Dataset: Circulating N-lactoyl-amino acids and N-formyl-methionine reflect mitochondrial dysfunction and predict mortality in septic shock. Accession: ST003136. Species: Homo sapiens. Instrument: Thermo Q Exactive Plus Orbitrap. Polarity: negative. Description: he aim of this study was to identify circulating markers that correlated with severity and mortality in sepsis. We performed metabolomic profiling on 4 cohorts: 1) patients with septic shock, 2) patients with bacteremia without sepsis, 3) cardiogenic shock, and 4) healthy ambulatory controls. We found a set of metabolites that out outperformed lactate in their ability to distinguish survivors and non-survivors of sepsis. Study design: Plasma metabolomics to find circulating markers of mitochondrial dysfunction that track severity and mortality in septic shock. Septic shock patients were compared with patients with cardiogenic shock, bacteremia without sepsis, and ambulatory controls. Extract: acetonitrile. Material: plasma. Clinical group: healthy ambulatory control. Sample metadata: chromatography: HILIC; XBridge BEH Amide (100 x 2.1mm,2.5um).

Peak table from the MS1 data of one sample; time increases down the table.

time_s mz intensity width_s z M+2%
93 799.561 5.9e5 8 1 -
93 155.071 4.4e5 8 - -
93 429.301 3.5e5 6 - -
93 162.056 3.2e5 7 - -
93 605.406 2.8e5 6 - -
93 284.223 2.5e5 6 - -
93 726.544 1.9e5 5 - -
93 90.734 1.7e5 7 - -
93 442.027 1.6e5 6 - -
93 698.514 1.5e5 5 - -
93 181.123 1.2e5 7 - -
93 135.056 8.7e4 14 - -
93 425.255 8.6e4 5 - -
93 591.391 7.8e4 6 - -
93 214.087 7.5e4 8 - -
93 146.926 6.7e4 5 - -
94 742.539 3.3e5 5 1 -
94 195.103 1.0e5 5 - -
94 451.201 7.2e4 5 - -
94 804.577 5.7e4 7 - -
95 73.030 7.2e5 8 - -
95 279.614 6.0e5 7 2 -
95 155.108 3.1e5 7 - -
95 313.239 2.6e5 7 - -
95 801.576 2.3e5 9 - -
95 246.075 2.1e5 5 - -
95 387.185 1.8e5 6 - -
95 84.009 1.7e5 14 - -
95 790.562 1.5e5 6 1 -
95 265.075 1.2e5 14 - -
95 828.600 9.4e4 13 - -
95 225.124 7.7e4 6 - -
95 130.931 6.4e4 10 - -
97 101.025 8.0e5 8 - -
97 361.179 7.6e5 3 - -
97 759.566 7.5e5 5 1 -
97 761.581 7.0e5 6 1 -
97 509.288 6.9e5 3 - -
97 151.040 6.4e5 5 - -
97 315.254 5.3e5 6 - -
97 221.082 5.2e5 3 - -
97 121.102 4.9e5 5 - -
97 323.090 4.6e5 5 - -
97 437.084 3.9e5 3 - -
97 337.075 3.9e5 5 - -
97 163.076 3.8e5 5 - -
97 183.103 3.7e5 6 - -
97 253.144 3.6e5 3 - -
97 163.040 3.3e5 3 - -
97 861.550 3.3e5 3 1 -
97 202.051 3.1e5 3 - -
97 397.156 2.8e5 3 - -
97 363.176 2.6e5 3 - -
97 857.518 2.5e5 3 - -
97 787.597 2.4e5 7 1 -
97 211.109 2.3e5 3 - -
97 199.134 2.3e5 8 - -
97 431.317 1.8e5 5 - -
97 537.416 1.8e5 5 - -
97 229.098 1.8e5 5 - -
97 82.954 1.6e5 7 - -
97 461.367 1.6e5 3 - -
97 731.535 1.5e5 5 - -
97 285.207 1.5e5 5 - -
97 128.035 1.4e5 17 - -
97 869.675 1.3e5 17 - -
97 501.301 1.3e5 3 - -
97 267.091 1.1e5 7 - -
97 181.087 1.0e5 9 - -
97 247.155 9.7e4 5 - -
97 744.564 9.7e4 9 - -
97 171.066 9.0e4 5 - -
97 293.140 8.9e4 6 - -
97 229.181 8.6e4 10 - -
97 257.176 8.1e4 8 - -
97 327.217 7.6e4 5 - -
97 564.371 7.1e4 5 - -
97 210.122 7.1e4 9 - -
97 217.062 6.8e4 9 - -
97 199.097 6.2e4 6 - -
97 225.150 6.1e4 8 - -
98 498.290 6.6e5 3 1 -
98 733.550 2.5e5 6 - -
98 329.233 2.2e5 8 - -
98 439.374 1.7e5 5 - -
98 136.891 1.5e5 8 - -
98 149.024 1.2e5 6 - -
98 224.971 1.0e5 7 - -
98 258.007 8.2e4 14 - -
98 134.061 5.2e4 6 - -
98 114.092 4.3e4 10 - -
99 134.895 5.4e5 9 - -
99 211.059 3.4e5 5 - -
99 85.030 2.5e5 14 - -
99 423.240 1.2e5 7 - -
99 125.036 1.2e5 7 - -
99 222.114 1.1e5 4 - -
99 428.302 1.0e5 5 - -
99 221.140 6.1e4 5 - -
99 742.549 5.6e4 15 - -
99 249.007 4.7e4 8 - -
99 111.009 4.3e4 30 - -
100 626.346 6.8e5 6 1 -
100 157.050 2.3e5 7 - -
100 508.340 1.9e5 5 - -
100 652.420 1.8e5 4 - -
100 628.362 1.7e5 6 - -
100 287.093 1.6e5 5 - -
100 464.315 1.4e5 5 - -
100 609.331 1.3e5 5 - -
100 764.451 9.4e4 6 - -
100 389.270 8.9e4 6 - -
100 128.072 6.9e4 15 - -
100 424.198 6.0e4 8 - -
101 381.156 6.3e5 6 1 -
101 254.623 6.2e5 5 2 -
101 585.331 5.7e5 5 1 -
101 604.361 5.5e5 6 1 -
101 223.170 3.1e5 5 - -
101 173.118 2.5e5 8 - -
101 585.353 1.9e5 6 - -
101 650.405 1.6e5 4 - -
101 584.358 1.3e5 6 - -
101 129.039 1.2e5 7 - -
101 444.151 9.8e4 4 - -
101 587.346 9.7e4 5 - -
101 605.322 8.1e4 6 - -
101 392.229 6.3e4 6 - -
101 211.098 5.8e4 14 - -
101 233.155 4.1e4 55 - -
101 92.975 3.0e4 26 - -
102 568.362 6.7e5 6 1 -
102 600.331 2.8e5 5 1 -
102 504.309 2.5e5 5 - -
102 526.294 2.4e5 6 1 -
102 583.338 1.9e5 7 - -
102 506.324 1.8e5 5 - -
102 736.419 1.7e5 5 - -
102 300.200 1.6e5 4 - -
102 566.347 1.5e5 6 - -
102 566.384 1.4e5 5 - -
102 449.255 1.1e5 5 - -
102 648.388 1.1e5 6 1 -
102 564.331 6.1e4 5 - -
102 78.959 6.0e4 5 - -
102 110.958 3.1e4 8 - -
104 557.321 7.4e5 6 1 -
104 540.331 5.5e5 6 1 -
104 556.326 4.9e5 7 - -
104 624.388 3.1e5 7 1 -
104 581.321 2.3e5 7 1 -
104 576.331 2.0e5 5 1 -
104 535.315 1.4e5 5 - -
104 502.294 1.4e5 5 - -
104 530.302 8.3e4 6 - -
104 409.236 7.7e4 6 - -
104 110.025 3.4e4 54 - -
105 552.331 8.2e5 6 1 -
105 255.631 4.8e5 6 2 -
105 177.040 1.6e5 12 - -
105 540.366 1.5e5 5 1 -
105 156.012 6.7e4 116 - -
105 523.315 5.1e4 5 - -
105 466.293 4.7e4 6 - -
106 129.052 3.6e5 7 - -
106 498.263 1.6e5 6 - -
106 129.106 1.3e5 13 - -
106 128.260 3.4e4 7 - -
106 84.029 3.2e4 8 - -
107 452.278 8.1e5 7 1 4
107 526.315 3.7e5 6 1 -
107 129.007 1.6e5 14 - -
107 161.914 9.8e4 8 - -
107 281.101 7.8e4 5 - -
107 214.033 7.5e4 8 - -
107 509.301 5.6e4 7 - -
107 162.940 5.1e4 7 - -
107 843.659 4.8e4 29 - -
107 122.024 4.4e4 60 - -
107 871.690 4.0e4 34 - -
107 257.082 3.8e4 6 - -
107 819.552 3.2e4 6 - -
107 129.859 3.2e4 10 - -
107 195.077 2.8e4 12 - -
108 129.092 5.1e5 10 - -
108 179.057 3.8e5 13 1 -
108 885.550 3.2e5 6 - -
108 129.006 1.5e5 6 - -
108 733.550 1.1e5 6 - -
108 129.031 9.5e4 13 - -
108 263.023 9.4e4 12 - -
108 142.095 9.3e4 15 - -
108 178.051 7.2e4 13 - -
108 172.088 4.4e4 16 - -
108 130.087 4.1e4 12 - -
108 398.124 3.8e4 11 - -
108 335.223 2.9e4 20 - -
110 394.056 2.6e5 10 1 -
110 287.093 8.6e4 10 - -
110 153.019 5.6e4 18 - -
